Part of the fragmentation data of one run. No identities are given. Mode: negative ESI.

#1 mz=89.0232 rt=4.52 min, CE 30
strong (>30%): 89.0232
medium (5-30%): 59.0126 71.0126
weak (<5%): 60.9919 65.9235

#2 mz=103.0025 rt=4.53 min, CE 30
strong (>30%): 59.0125
medium (5-30%): 103.0025

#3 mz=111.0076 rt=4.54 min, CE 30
strong (>30%): 83.0126
medium (5-30%): 55.0176 111.0073

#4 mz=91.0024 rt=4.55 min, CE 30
strong (>30%): 51.4887 52.5426 54.0021

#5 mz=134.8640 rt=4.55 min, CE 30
strong (>30%): 134.8643
weak (<5%): 108.0390

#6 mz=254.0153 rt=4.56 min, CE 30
strong (>30%): 61.9870

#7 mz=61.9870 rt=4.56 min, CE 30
strong (>30%): 61.9870

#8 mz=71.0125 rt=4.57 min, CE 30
strong (>30%): 71.0125
medium (5-30%): 53.0019
weak (<5%): 68.9969

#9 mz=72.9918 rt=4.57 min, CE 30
strong (>30%): 72.9918
weak (<5%): 60.6246 60.8781 51.9474

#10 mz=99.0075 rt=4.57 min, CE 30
strong (>30%): 71.0126
medium (5-30%): 99.0075
weak (<5%): 53.0021

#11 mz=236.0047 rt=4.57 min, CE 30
strong (>30%): 61.9870
medium (5-30%): 142.9977

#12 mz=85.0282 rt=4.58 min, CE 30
strong (>30%): 55.0177 57.0333 53.7426 55.0332

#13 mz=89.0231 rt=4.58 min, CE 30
strong (>30%): 89.0232
medium (5-30%): 59.0125 71.0126
weak (<5%): 81.5182 57.8221 61.6092

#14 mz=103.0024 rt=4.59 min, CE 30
strong (>30%): 59.0125
medium (5-30%): 103.0023

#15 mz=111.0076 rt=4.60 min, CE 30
strong (>30%): 83.0126
medium (5-30%): 55.0177 111.0077

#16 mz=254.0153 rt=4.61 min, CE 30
strong (>30%): 61.9870

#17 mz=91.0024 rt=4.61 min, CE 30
strong (>30%): 80.2311 50.6369 57.3977 53.0999

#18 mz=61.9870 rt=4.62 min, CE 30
strong (>30%): 61.9870

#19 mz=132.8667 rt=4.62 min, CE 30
strong (>30%): 132.8668
weak (<5%): 72.9917 75.0073 71.0124 115.0025

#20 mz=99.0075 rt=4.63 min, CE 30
strong (>30%): 71.0126
medium (5-30%): 99.0076

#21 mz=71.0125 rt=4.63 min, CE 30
strong (>30%): 71.0125
medium (5-30%): 53.0020
weak (<5%): 68.9969

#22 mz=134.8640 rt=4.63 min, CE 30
strong (>30%): 134.8643
medium (5-30%): 134.8936
weak (<5%): 134.8392 135.0500

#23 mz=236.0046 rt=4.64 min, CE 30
strong (>30%): 61.9870
medium (5-30%): 142.9976

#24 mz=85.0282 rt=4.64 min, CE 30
strong (>30%): 55.0177 57.0332
medium (5-30%): 53.2104

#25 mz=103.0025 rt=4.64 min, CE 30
strong (>30%): 59.0125
medium (5-30%): 103.0025

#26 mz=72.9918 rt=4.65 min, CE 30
strong (>30%): 72.9918
weak (<5%): 57.2744

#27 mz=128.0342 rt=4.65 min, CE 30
strong (>30%): 128.0342
weak (<5%): 82.0284

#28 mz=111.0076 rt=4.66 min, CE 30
strong (>30%): 83.0126
medium (5-30%): 55.0176 111.0077

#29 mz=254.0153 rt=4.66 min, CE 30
strong (>30%): 61.9870

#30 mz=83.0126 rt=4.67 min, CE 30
strong (>30%): 83.0126 55.0176
weak (<5%): 71.0127

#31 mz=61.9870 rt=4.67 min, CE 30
strong (>30%): 61.9870

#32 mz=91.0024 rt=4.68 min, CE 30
strong (>30%): 53.7533 65.4613

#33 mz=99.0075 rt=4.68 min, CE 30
strong (>30%): 71.0125
medium (5-30%): 99.0075
weak (<5%): 53.0020

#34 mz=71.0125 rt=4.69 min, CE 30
strong (>30%): 71.0125
medium (5-30%): 53.0019
weak (<5%): 68.9969

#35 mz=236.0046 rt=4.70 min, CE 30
strong (>30%): 61.9870
medium (5-30%): 142.9977

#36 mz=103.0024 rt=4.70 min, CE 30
strong (>30%): 59.0125
medium (5-30%): 103.0027

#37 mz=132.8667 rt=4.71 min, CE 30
strong (>30%): 132.8668
weak (<5%): 115.0024 71.0126 72.9917 75.0076

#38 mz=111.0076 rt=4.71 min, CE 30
strong (>30%): 83.0126 55.0176
medium (5-30%): 111.0077

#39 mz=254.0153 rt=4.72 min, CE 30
strong (>30%): 61.9870

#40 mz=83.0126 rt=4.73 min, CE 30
strong (>30%): 83.0126 55.0176
weak (<5%): 71.0127

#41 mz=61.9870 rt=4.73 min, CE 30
strong (>30%): 61.9870

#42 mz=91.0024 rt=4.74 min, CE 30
strong (>30%): 87.5195 88.8675 59.3655 57.0880 52.5151

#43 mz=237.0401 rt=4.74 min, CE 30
strong (>30%): 237.0405 178.0265 134.0363 61.9871
medium (5-30%): 149.0598 193.0501 222.0168 137.0235
weak (<5%): 139.0392 144.0014 112.9869

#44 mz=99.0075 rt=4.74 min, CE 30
strong (>30%): 71.0125
medium (5-30%): 99.0076
weak (<5%): 53.0020

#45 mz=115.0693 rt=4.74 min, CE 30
strong (>30%): 115.0693
weak (<5%): 59.0125 87.0075 71.0125 84.0646

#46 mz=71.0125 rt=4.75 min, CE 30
strong (>30%): 71.0125
medium (5-30%): 53.0019
weak (<5%): 68.9969

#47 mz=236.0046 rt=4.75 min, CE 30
strong (>30%): 61.9870
medium (5-30%): 142.9975

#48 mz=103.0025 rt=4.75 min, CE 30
strong (>30%): 59.0125
medium (5-30%): 103.0024

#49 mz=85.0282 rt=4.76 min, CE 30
strong (>30%): 55.0176 57.0332 85.0281

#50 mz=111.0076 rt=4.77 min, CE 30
strong (>30%): 83.0126
medium (5-30%): 55.0176 111.0076

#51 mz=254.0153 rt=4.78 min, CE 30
strong (>30%): 61.9870

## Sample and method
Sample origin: Arabidopsis thaliana
Acquired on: Thermo Q Exactive HF hybrid Orbitrap
Sample: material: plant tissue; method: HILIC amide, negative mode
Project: Arabidopsis Nit1 knockout metabolomics
Accession: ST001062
